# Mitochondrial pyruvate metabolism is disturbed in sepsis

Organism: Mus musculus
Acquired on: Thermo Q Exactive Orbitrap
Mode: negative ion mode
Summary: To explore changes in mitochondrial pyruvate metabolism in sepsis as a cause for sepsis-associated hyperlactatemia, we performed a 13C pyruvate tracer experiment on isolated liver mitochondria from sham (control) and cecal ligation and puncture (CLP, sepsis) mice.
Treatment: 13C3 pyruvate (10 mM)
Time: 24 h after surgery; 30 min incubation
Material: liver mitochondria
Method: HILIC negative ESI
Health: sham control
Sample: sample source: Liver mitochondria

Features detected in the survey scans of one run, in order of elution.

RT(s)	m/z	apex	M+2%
376	236.970	7.7e6	-
379	158.118	7.8e6	-
379	240.121	6.1e5	-
379	335.076	5.4e5	-
379	87.045	3.2e6	-
380	193.082	1.1e7	1
380	275.084	8.8e5	-
381	310.019	6.3e5	-
383	149.038	4.9e5	-
385	220.959	1.5e6	-
389	174.954	9.4e5	-
390	316.120	6.5e5	-
390	353.941	6.5e5	-
390	411.934	5.3e5	-
391	222.955	5.8e5	-
392	221.957	2.7e6	-
392	177.968	2.0e6	-
392	202.987	8.5e5	-
392	257.924	5.2e5	-
393	161.045	4.3e6	-
393	101.024	3.5e6	-
393	113.024	2.2e6	-
393	210.999	4.9e5	-
394	115.921	3.5e6	-
395	244.129	8.8e5	-
398	217.082	8.9e5	-
399	215.139	2.3e6	-
400	146.046	4.8e6	-
401	148.052	2.5e6	-
402	112.098	7.2e5	-
402	274.028	6.1e5	-
402	179.073	5.2e5	-
402	239.093	4.8e5	-
402	157.091	1.1e7	-
402	156.085	1.4e6	-
403	150.059	2.4e6	-
403	146.046	1.2e7	29
403	151.062	4.5e6	-
403	149.056	2.7e6	-
403	102.056	9.3e5	-
